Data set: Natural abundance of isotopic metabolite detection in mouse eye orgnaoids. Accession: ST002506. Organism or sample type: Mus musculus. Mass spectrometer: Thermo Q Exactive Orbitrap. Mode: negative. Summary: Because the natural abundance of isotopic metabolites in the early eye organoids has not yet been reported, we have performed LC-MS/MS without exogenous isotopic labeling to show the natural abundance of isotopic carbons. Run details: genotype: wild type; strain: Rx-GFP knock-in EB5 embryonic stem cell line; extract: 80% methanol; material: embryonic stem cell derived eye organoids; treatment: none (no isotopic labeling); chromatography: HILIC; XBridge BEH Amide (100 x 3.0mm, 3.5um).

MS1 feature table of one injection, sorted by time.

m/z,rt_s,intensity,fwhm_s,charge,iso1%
89.002,830,2.7e5,23,-,-
138.067,830,2.7e5,191,-,-
141.001,830,2.0e5,5,-,-
130.051,830,1.9e5,57,-,-
144.024,830,1.2e5,10,-,-
175.118,830,1.0e5,201,-,-
610.967,830,9.9e4,16,1,58
161.046,830,9.8e4,41,-,-
157.994,830,9.7e4,15,-,-
265.141,830,9.0e4,165,-,-
293.987,830,7.9e4,34,-,-
721.963,830,7.6e4,10,-,-
132.076,830,4.9e4,19,-,-
121.032,830,4.3e4,8,-,-
237.108,830,4.3e4,87,-,-
141.061,832,7.1e5,6,-,-
586.975,832,2.5e5,42,-,-
512.986,832,1.2e5,68,-,-
166.062,832,7.9e4,23,-,-
110.036,832,6.6e4,10,-,-
116.046,832,6.3e4,38,-,-
202.015,832,4.7e4,15,-,-
120.038,832,3.7e4,18,-,-
90.048,834,1.3e5,13,-,-
117.069,834,6.2e4,28,-,-
299.006,834,5.7e4,11,-,-
680.963,835,1.8e5,18,-,-
116.063,835,1.4e5,6,-,-
130.082,835,1.3e5,28,-,-
606.970,835,1.1e5,8,-,-
598.955,835,9.9e4,8,-,-
120.016,835,7.6e4,11,-,-
282.957,835,4.0e4,18,-,-
89.022,837,5.2e5,11,-,-
328.984,837,3.8e5,24,-,-
246.981,837,3.8e5,31,-,-
263.097,837,2.2e5,11,-,-
185.076,837,1.8e5,10,-,-
532.983,837,1.8e5,31,-,-
244.113,837,1.6e5,7,-,-
450.980,837,1.3e5,16,-,-
368.977,837,1.2e5,16,-,-
529.037,837,9.4e4,53,-,-
121.014,837,7.6e4,11,-,-
344.958,837,6.3e4,26,-,-
548.956,837,4.3e4,8,-,-
176.072,837,4.1e4,10,-,-
196.994,838,2.2e5,13,-,-
527.969,838,8.4e4,28,-,-
434.949,838,4.9e4,12,-,-
510.071,838,4.3e4,54,-,-
592.075,838,3.8e4,15,-,-
96.010,840,4.9e4,61,-,-
166.051,840,3.8e4,7,-,-
89.036,842,1.1e5,10,-,-
208.935,842,9.5e4,10,-,-
116.928,842,9.4e4,16,-,-
264.474,842,9.3e4,42,-,-
174.955,842,6.2e4,10,-,-
130.957,842,3.7e4,8,-,-
74.025,843,5.9e5,16,-,-
89.047,843,3.8e5,20,-,-
328.059,843,9.6e4,38,-,-
587.980,843,9.1e4,28,-,-
78.959,843,9.0e4,42,-,-
425.081,843,8.6e4,18,-,-
505.988,843,8.2e4,25,-,-
286.974,843,7.4e4,20,-,-
285.026,843,7.3e4,51,-,-
426.022,843,7.2e4,20,-,-
284.030,845,7.3e4,40,-,-
352.946,845,3.7e4,30,-,-
88.004,845,3.4e4,59,-,-
89.034,847,1.6e5,8,-,-
88.937,847,1.2e5,34,-,-
105.042,847,3.9e4,8,-,-
130.103,847,3.3e4,26,-,-
116.063,848,1.6e5,30,-,-
100.986,848,4.9e4,31,-,-
89.035,850,1.0e5,10,-,-
402.011,850,9.1e4,28,-,-
204.971,850,5.5e4,25,-,-
92.026,850,3.7e4,16,-,-
60.020,850,3.6e4,30,-,-
130.051,852,1.6e5,12,-,-
116.067,852,1.0e5,25,-,-
130.047,852,8.3e4,12,-,-
262.955,852,7.2e4,28,-,-
92.011,852,5.1e4,25,-,-
114.052,852,4.6e4,17,-,-
108.046,852,3.7e4,51,-,-
129.017,852,3.3e4,43,-,-
114.058,853,9.5e4,15,-,-
121.033,853,4.0e4,23,-,-
127.070,853,3.7e4,159,-,-
157.080,853,3.4e4,18,-,-
273.482,853,3.3e4,18,-,-
486.671,855,9.2e4,10,-,-
129.930,855,4.4e4,28,-,-
116.203,855,4.1e4,23,-,-
89.028,857,6.7e5,21,-,-
252.960,857,2.5e5,20,2,17
526.925,857,6.0e4,12,-,-
299.956,857,5.3e4,8,-,-
322.968,857,3.8e4,17,-,-
87.028,857,3.5e4,48,-,-
297.977,857,3.4e4,13,-,-
283.028,858,3.7e5,66,-,-
482.961,858,3.6e5,18,1,13
586.935,858,2.7e5,17,1,23
89.048,858,2.3e5,8,-,-
402.995,858,2.1e5,20,1,14
282.971,858,1.4e5,17,-,-
240.977,858,3.8e4,8,-,-
668.939,858,3.7e4,18,-,-
564.953,860,4.1e5,18,1,20
78.959,860,2.7e5,31,-,-
504.944,860,2.2e5,18,-,-
130.051,862,1.8e5,26,-,-
296.978,862,9.6e4,17,2,40
89.033,862,7.7e4,25,-,-
89.002,863,2.7e5,7,-,-
89.015,863,1.3e5,25,-,-
89.037,863,8.2e4,15,-,-
142.087,863,6.7e4,45,-,-
241.059,863,4.4e4,46,-,-
222.098,863,3.5e4,112,-,-
136.991,863,3.3e4,18,-,-
89.044,865,2.4e5,25,-,-
116.067,865,1.1e5,25,-,-
116.105,865,5.9e4,89,-,-
346.065,865,5.5e4,59,-,-
112.047,865,4.1e4,54,-,-
284.268,865,3.4e4,7,-,-
324.083,866,1.6e5,66,-,-
117.068,866,4.4e4,18,-,-
121.033,866,4.4e4,13,-,-
89.002,868,3.6e5,10,-,-
112.054,868,6.1e4,25,-,-
89.035,870,1.0e5,12,-,-
87.046,870,3.6e4,155,-,-
116.063,873,1.4e5,12,-,-
406.086,873,8.0e4,51,-,-
244.084,873,3.7e4,73,-,-
89.002,875,4.2e5,40,-,-
89.044,875,2.9e5,41,-,-
89.020,875,1.9e5,17,-,-
92.011,875,5.6e4,64,-,-
116.038,875,5.6e4,80,-,-
76.970,875,3.9e4,144,-,-
92.026,875,3.4e4,31,-,-
88.038,876,6.3e4,46,-,-
90.031,876,4.9e4,26,-,-
74.025,878,7.3e5,30,-,-
130.082,878,1.7e5,64,-,-
75.009,878,1.7e5,267,-,-
141.011,878,1.5e5,43,-,-
169.046,878,8.9e4,81,-,-
137.036,878,5.3e4,43,-,-
110.899,878,4.2e4,41,-,-
92.039,878,4.0e4,10,-,-
120.012,880,2.6e5,79,-,-
116.063,880,1.4e5,12,-,-
88.063,881,3.7e4,99,-,-
425.146,881,3.6e4,33,-,-
171.103,881,3.4e4,54,-,-
88.937,883,1.3e5,15,-,-
428.068,883,8.3e4,63,-,-
141.062,883,6.6e4,50,-,-
92.059,883,5.7e4,36,-,-
117.068,883,4.8e4,8,-,-
141.193,883,4.6e4,41,-,-
121.033,883,3.7e4,76,-,-
180.114,885,3.5e4,69,-,-
191.020,886,8.3e4,66,-,-
126.067,886,4.4e4,18,-,-
130.104,886,4.0e4,45,-,-
155.059,886,3.6e4,51,-,-
92.034,888,2.1e5,7,-,-
88.936,888,1.8e5,12,-,-
272.090,888,1.1e5,59,-,-
89.015,888,1.0e5,21,-,-
122.985,888,8.4e4,68,-,-
585.951,888,5.1e4,23,-,-
444.042,888,4.3e4,81,-,-
116.046,888,4.2e4,8,-,-
281.480,890,7.7e5,20,2,23
402.011,890,8.7e4,17,-,-
503.959,890,4.4e4,20,-,-
87.021,890,3.9e4,73,-,-
251.469,891,3.0e5,21,2,31
78.959,893,1.7e5,15,-,-
89.017,893,1.4e5,13,-,-
116.046,893,5.2e4,13,-,-
105.042,893,4.7e4,55,-,-
296.182,893,4.1e4,291,-,-
132.030,893,3.6e4,46,-,-
90.048,895,1.7e5,63,-,-
88.039,895,1.4e5,17,-,-
481.977,895,1.2e5,23,-,-
